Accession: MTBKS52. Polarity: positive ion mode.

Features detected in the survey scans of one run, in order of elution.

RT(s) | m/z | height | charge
245 | 186.959 | 1.7e1 | -
245 | 434.120 | 1.4e1 | -
245 | 436.007 | 4.9e1 | -
245 | 342.070 | 4.2e1 | -
245 | 788.227 | 3.6e1 | -
245 | 1296.196 | 2.7e1 | -
245 | 1066.106 | 1.8e1 | -
246 | 436.012 | 3.9e1 | -
246 | 293.059 | 3.6e1 | -
246 | 304.163 | 3.5e1 | -
247 | 841.097 | 4.5e1 | -
248 | 186.955 | 1.4e1 | -
248 | 151.039 | 5.6e1 | -
248 | 447.089 | 4.5e1 | -
249 | 159.103 | 3.0e1 | -
249 | 130.971 | 2.6e1 | -
250 | 592.105 | 6.6e1 | -
250 | 619.067 | 6.6e1 | -
250 | 567.986 | 4.4e1 | -
250 | 603.108 | 4.4e1 | 1
250 | 592.615 | 3.2e1 | -
250 | 956.113 | 3.0e1 | 1
250 | 1186.223 | 2.1e1 | -
250 | 610.255 | 5.5e1 | -
250 | 565.705 | 4.5e1 | -
250 | 659.089 | 2.3e1 | -
250 | 1167.231 | 2.2e1 | 1
251 | 665.076 | 3.2e1 | -
251 | 303.138 | 4.6e1 | -
252 | 181.049 | 6.4e1 | -
252 | 700.354 | 1.3e1 | -
253 | 141.960 | 3.0e1 | -
253 | 186.952 | 2.1e1 | -
254 | 655.192 | 2.4e1 | -
254 | 111.018 | 2.4e1 | -
255 | 186.959 | 2.2e1 | -
255 | 459.276 | 1.3e1 | -
256 | 332.112 | 2.6e1 | -
257 | 650.088 | 5.9e1 | -
257 | 651.082 | 5.4e1 | -
257 | 1838.390 | 5.2e1 | -
257 | 1190.326 | 4.9e1 | -
257 | 533.157 | 3.5e1 | -
257 | 653.084 | 2.4e1 | -
258 | 1783.483 | 5.3e1 | -
258 | 633.120 | 4.7e1 | -
258 | 1227.270 | 3.5e1 | -
258 | 563.209 | 2.6e1 | -
258 | 1214.311 | 2.3e1 | -
258 | 261.061 | 1.5e1 | -
258 | 627.148 | 1.3e1 | -
258 | 536.226 | 5.5e1 | -
258 | 1060.512 | 3.4e1 | -
258 | 325.038 | 2.3e1 | 2
259 | 186.956 | 2.3e1 | -
259 | 593.146 | 3.7e1 | -
260 | 577.155 | 4.4e1 | -
260 | 279.169 | 3.6e1 | -
260 | 787.229 | 3.0e1 | 1
260 | 918.359 | 1.5e1 | -
260 | 679.353 | 1.3e1 | -
261 | 817.210 | 2.7e1 | -
261 | 128.951 | 4.0e1 | -
261 | 579.171 | 4.0e1 | -
261 | 610.267 | 1.6e1 | -
261 | 609.957 | 1.5e1 | -
262 | 741.199 | 4.8e1 | -
262 | 186.953 | 2.3e1 | -
263 | 1567.309 | 6.0e1 | -
263 | 337.059 | 5.3e1 | -
263 | 105.033 | 5.3e1 | -
263 | 197.080 | 4.8e1 | -
263 | 518.212 | 4.4e1 | -
263 | 202.093 | 3.0e1 | -
263 | 813.123 | 2.9e1 | -
264 | 147.046 | 2.6e1 | -
264 | 771.195 | 5.4e1 | -
264 | 520.333 | 2.7e1 | -
264 | 177.058 | 2.0e1 | -
265 | 1435.284 | 4.7e1 | -
265 | 624.158 | 4.6e1 | -
265 | 1382.375 | 4.2e1 | -
265 | 803.190 | 3.3e1 | -
265 | 801.181 | 6.3e1 | -
265 | 841.122 | 5.5e1 | -
265 | 1464.281 | 4.7e1 | 1
265 | 629.316 | 3.4e1 | -
265 | 624.531 | 3.1e1 | -
265 | 623.125 | 2.9e1 | -
265 | 657.159 | 2.5e1 | -
265 | 843.121 | 2.1e1 | -
266 | 786.199 | 5.6e1 | -
266 | 373.240 | 4.2e1 | -
266 | 840.108 | 4.1e1 | -
266 | 652.119 | 2.1e1 | -
266 | 785.192 | 5.1e1 | -
267 | 111.981 | 1.4e1 | -
267 | 580.166 | 3.2e1 | -
267 | 804.756 | 1.6e1 | -
268 | 130.967 | 4.7e1 | -
268 | 804.426 | 3.1e1 | -
268 | 340.052 | 1.8e1 | -
268 | 433.117 | 1.5e1 | -
268 | 249.111 | 3.1e1 | -
269 | 736.733 | 4.5e1 | 3
270 | 496.217 | 4.8e1 | -
271 | 537.221 | 1.7e1 | -
271 | 777.087 | 2.9e1 | -
271 | 515.237 | 2.5e1 | -
271 | 201.119 | 1.6e1 | -
271 | 235.184 | 1.5e1 | -
272 | 597.166 | 3.7e1 | -
272 | 705.127 | 3.5e1 | -
273 | 627.170 | 2.5e1 | -
274 | 147.044 | 1.7e1 | -
274 | 496.211 | 5.4e1 | -
275 | 577.155 | 4.8e1 | -
275 | 423.125 | 3.1e1 | -
275 | 962.289 | 1.6e1 | -
275 | 139.024 | 1.5e1 | -
276 | 111.986 | 1.7e1 | -
276 | 302.204 | 3.4e1 | -
276 | 536.225 | 1.6e1 | -
277 | 461.757 | 4.3e1 | -
277 | 186.958 | 2.5e1 | -
277 | 581.142 | 6.2e1 | -
278 | 356.225 | 3.3e1 | -
278 | 163.133 | 3.1e1 | -
278 | 481.222 | 2.9e1 | -
278 | 578.152 | 2.3e1 | -
278 | 607.168 | 3.2e1 | -
279 | 233.080 | 4.7e1 | -
279 | 671.179 | 1.9e1 | -
279 | 193.088 | 1.5e1 | -
279 | 575.152 | 1.4e1 | -
279 | 521.190 | 2.5e1 | -
280 | 137.060 | 4.1e1 | -
281 | 165.058 | 2.0e1 | -
281 | 621.210 | 2.9e1 | -
282 | 545.192 | 4.9e1 | -
282 | 332.153 | 3.3e1 | -
282 | 318.181 | 2.2e1 | -
282 | 576.127 | 1.4e1 | -
283 | 608.375 | 2.1e1 | -
283 | 620.131 | 2.0e1 | -
283 | 557.159 | 6.6e1 | -
285 | 831.239 | 6.2e1 | -
285 | 448.098 | 2.8e1 | -
285 | 735.889 | 1.9e1 | -
285 | 699.067 | 1.5e1 | -
286 | 625.173 | 4.8e1 | -
286 | 565.154 | 1.9e1 | -
286 | 481.101 | 1.9e1 | -
286 | 141.961 | 3.8e1 | -
286 | 756.314 | 1.9e1 | -
287 | 623.228 | 2.4e1 | -
287 | 626.292 | 2.9e1 | -
288 | 130.968 | 4.1e1 | -
289 | 758.195 | 1.6e1 | -
289 | 627.171 | 1.3e1 | -
289 | 963.271 | 1.3e1 | -
289 | 111.983 | 2.0e1 | -
290 | 207.062 | 4.3e1 | -
290 | 758.017 | 4.1e1 | -
291 | 147.044 | 5.8e1 | -
291 | 1624.367 | 4.5e1 | 1
291 | 678.087 | 4.4e1 | -
291 | 812.664 | 3.3e1 | 1
291 | 827.671 | 3.1e1 | -
291 | 857.144 | 2.7e1 | -
291 | 800.199 | 4.1e1 | -
291 | 833.202 | 3.4e1 | -
291 | 1593.399 | 2.1e1 | -
292 | 815.199 | 3.5e1 | 1
292 | 820.203 | 1.4e1 | -
292 | 772.617 | 6.6e1 | -
292 | 1263.326 | 4.8e1 | -
292 | 1264.345 | 2.9e1 | -
292 | 1597.355 | 2.6e1 | -
292 | 211.135 | 1.7e1 | -
292 | 819.196 | 1.6e1 | -
293 | 1564.362 | 5.3e1 | 1
293 | 785.191 | 4.4e1 | -
293 | 809.165 | 3.7e1 | -
293 | 1563.405 | 3.6e1 | -
293 | 787.202 | 2.6e1 | -
293 | 827.127 | 5.0e1 | -
293 | 649.073 | 4.2e1 | 1
293 | 797.666 | 3.9e1 | -
293 | 648.074 | 3.2e1 | -
293 | 828.144 | 2.8e1 | 1
293 | 413.561 | 1.9e1 | -
293 | 790.181 | 1.8e1 | -
293 | 1256.220 | 1.4e1 | -
294 | 779.191 | 3.1e1 | -
294 | 414.056 | 1.8e1 | -
294 | 624.274 | 3.6e1 | -
295 | 525.141 | 2.3e1 | -
296 | 851.248 | 4.6e1 | -
296 | 463.115 | 4.4e1 | -
296 | 449.173 | 3.5e1 | -
296 | 175.145 | 3.8e1 | -
296 | 433.081 | 3.7e1 | -
297 | 596.287 | 3.0e1 | -
297 | 717.204 | 6.0e1 | -
297 | 273.168 | 1.9e1 | -
298 | 579.160 | 5.5e1 | -
298 | 581.146 | 4.6e1 | -
298 | 186.955 | 2.4e1 | -
298 | 401.156 | 4.9e1 | -
298 | 624.283 | 3.4e1 | -
299 | 495.130 | 3.6e1 | -
299 | 177.053 | 1.4e1 | -
299 | 578.149 | 5.4e1 | -
299 | 672.190 | 4.3e1 | -
299 | 112.015 | 1.5e1 | -
300 | 625.179 | 3.0e1 | -
300 | 700.175 | 4.9e1 | -
301 | 534.213 | 2.1e1 | -
301 | 819.734 | 1.3e1 | -
301 | 516.196 | 2.3e1 | -
301 | 437.142 | 2.3e1 | -
302 | 570.311 | 2.9e1 | -
302 | 661.173 | 5.9e1 | -
302 | 493.136 | 5.1e1 | -
302 | 371.207 | 4.6e1 | -
303 | 738.106 | 3.4e1 | -
303 | 273.165 | 1.3e1 | -
303 | 331.084 | 4.5e1 | -
304 | 186.957 | 2.5e1 | -
305 | 559.139 | 3.5e1 | -
305 | 531.116 | 2.6e1 | -
306 | 141.959 | 3.4e1 | -
307 | 307.100 | 5.4e1 | -
307 | 838.731 | 3.3e1 | -
307 | 289.091 | 1.5e1 | -
307 | 456.234 | 1.5e1 | -
308 | 744.212 | 3.6e1 | -
308 | 351.065 | 2.8e1 | -
308 | 569.184 | 5.2e1 | -
308 | 111.984 | 1.8e1 | -
309 | 133.101 | 1.6e1 | -
309 | 169.980 | 1.4e1 | -
309 | 394.208 | 1.6e1 | -
311 | 799.174 | 6.4e1 | -
311 | 607.156 | 3.7e1 | -
311 | 655.177 | 2.6e1 | -
312 | 325.137 | 2.0e1 | -
313 | 503.183 | 5.7e1 | -
313 | 477.276 | 3.3e1 | -
315 | 263.968 | 3.3e1 | -
315 | 778.261 | 3.0e1 | -
315 | 123.043 | 2.4e1 | -
315 | 105.031 | 2.2e1 | -
315 | 741.205 | 2.6e1 | -
316 | 891.182 | 5.7e1 | -
317 | 550.243 | 1.7e1 | -
317 | 141.961 | 2.9e1 | -
317 | 741.191 | 2.6e1 | -
318 | 1532.298 | 4.7e1 | -
318 | 494.431 | 2.6e1 | -
318 | 522.242 | 6.6e1 | 1
318 | 1530.283 | 6.5e1 | -
318 | 525.112 | 5.0e1 | -
318 | 830.187 | 5.0e1 | -
318 | 1499.372 | 3.3e1 | -
318 | 1533.325 | 2.6e1 | -
318 | 1242.386 | 1.6e1 | -
319 | 592.047 | 5.3e1 | -
319 | 469.042 | 2.7e1 | -
319 | 509.131 | 2.6e1 | -
319 | 772.225 | 2.4e1 | -
320 | 507.107 | 4.5e1 | -
320 | 467.156 | 2.1e1 | -
321 | 351.069 | 3.5e1 | -
321 | 801.217 | 1.9e1 | -
321 | 799.170 | 1.7e1 | -
322 | 993.266 | 3.8e1 | -
322 | 133.099 | 2.1e1 | -
322 | 186.957 | 3.2e1 | -
323 | 522.223 | 2.0e1 | -
324 | 835.260 | 5.2e1 | 1
325 | 520.230 | 5.1e1 | -
325 | 449.100 | 2.1e1 | -
325 | 110.018 | 1.5e1 | -
326 | 115.967 | 1.3e1 | -
326 | 776.202 | 1.4e1 | -
328 | 111.981 | 1.8e1 | -
328 | 660.196 | 4.1e1 | -
328 | 283.156 | 1.7e1 | -
329 | 112.014 | 2.0e1 | -
329 | 509.139 | 3.2e1 | -
331 | 741.222 | 2.0e1 | -
331 | 801.200 | 1.5e1 | -
331 | 963.270 | 3.3e1 | -
331 | 964.261 | 2.1e1 | -
332 | 711.188 | 6.3e1 | 1
332 | 771.208 | 4.6e1 | 1
332 | 517.153 | 3.9e1 | -
332 | 747.202 | 2.7e1 | -
332 | 790.139 | 2.6e1 | -
332 | 671.198 | 4.8e1 | -
332 | 514.142 | 4.7e1 | -
332 | 714.195 | 3.6e1 | -
332 | 177.055 | 2.5e1 | -
332 | 776.182 | 1.3e1 | -
333 | 169.978 | 1.4e1 | -
334 | 715.182 | 4.9e1 | 1
334 | 635.277 | 4.5e1 | -
334 | 742.246 | 2.6e1 | -
334 | 575.168 | 1.5e1 | -
335 | 433.241 | 4.7e1 | -
335 | 317.246 | 4.0e1 | -
335 | 666.214 | 3.2e1 | -
335 | 271.190 | 3.2e1 | -
335 | 141.959 | 3.7e1 | -
335 | 613.309 | 1.7e1 | -
337 | 494.139 | 2.0e1 | -
337 | 186.954 | 3.2e1 | -
337 | 743.225 | 2.0e1 | -
337 | 100.508 | 1.3e1 | -
338 | 741.220 | 3.6e1 | -
338 | 112.013 | 1.7e1 | -
339 | 564.291 | 1.3e1 | -
340 | 429.118 | 2.6e1 | -
340 | 766.296 | 1.9e1 | -
340 | 110.018 | 1.8e1 | -
340 | 209.081 | 1.4e1 | -
341 | 568.163 | 6.1e1 | -
341 | 405.113 | 4.6e1 | -
341 | 589.144 | 3.0e1 | -
342 | 659.159 | 3.3e1 | -
343 | 741.193 | 3.2e1 | -
343 | 711.178 | 6.3e1 | -
343 | 515.243 | 2.8e1 | -
343 | 494.126 | 1.9e1 | -
344 | 186.955 | 3.2e1 | -
344 | 580.126 | 2.6e1 | -
345 | 128.953 | 4.2e1 | -
346 | 916.452 | 1.5e1 | -
348 | 111.983 | 2.0e1 | -
348 | 331.201 | 1.4e1 | -
348 | 497.194 | 2.3e1 | -
348 | 493.130 | 2.3e1 | -
349 | 666.210 | 2.8e1 | -
349 | 595.298 | 1.9e1 | -
349 | 115.962 | 1.5e1 | -
350 | 186.955 | 2.5e1 | -
350 | 760.219 | 3.8e1 | 1
350 | 719.216 | 3.6e1 | -
351 | 177.057 | 1.5e1 | -
352 | 227.024 | 3.3e1 | -
352 | 186.960 | 2.7e1 | -
354 | 237.953 | 5.3e1 | -
354 | 775.197 | 4.3e1 | -
354 | 827.276 | 2.9e1 | -
354 | 831.224 | 3.2e1 | -
354 | 121.027 | 3.1e1 | -
356 | 186.956 | 3.6e1 | -
356 | 358.139 | 3.1e1 | -
356 | 690.202 | 1.9e1 | -
356 | 689.209 | 3.9e1 | -
356 | 341.132 | 2.8e1 | -
356 | 115.966 | 1.8e1 | -
358 | 154.987 | 1.3e1 | -
358 | 557.161 | 1.5e1 | -
359 | 745.199 | 2.4e1 | -
361 | 169.976 | 1.9e1 | -
362 | 1310.174 | 2.6e1 | -
362 | 653.149 | 1.3e1 | -
363 | 469.108 | 5.3e1 | -
363 | 112.015 | 2.8e1 | -
363 | 599.120 | 2.4e1 | -
363 | 353.086 | 3.1e1 | -
364 | 112.958 | 1.6e1 | -
364 | 557.178 | 1.4e1 | -
366 | 827.267 | 4.2e1 | -
366 | 156.970 | 1.7e1 | -
366 | 493.152 | 1.6e1 | -
366 | 671.192 | 6.1e1 | -
366 | 761.185 | 4.4e1 | -
366 | 186.959 | 3.3e1 | -
367 | 115.963 | 1.7e1 | -
367 | 629.132 | 5.7e1 | 1
368 | 711.187 | 3.2e1 | 1
368 | 692.224 | 1.5e1 | -
369 | 112.959 | 1.4e1 | -
370 | 186.955 | 4.3e1 | -
373 | 442.265 | 2.2e1 | -
373 | 169.979 | 1.9e1 | -
373 | 761.228 | 1.9e1 | -
373 | 478.148 | 1.7e1 | -
374 | 342.314 | 5.2e1 | -
374 | 801.220 | 4.8e1 | 1
374 | 823.333 | 2.8e1 | -
376 | 115.965 | 1.7e1 | -
377 | 287.057 | 2.3e1 | -
377 | 329.067 | 1.4e1 | -
378 | 186.956 | 3.6e1 | -
379 | 161.129 | 4.3e1 | -
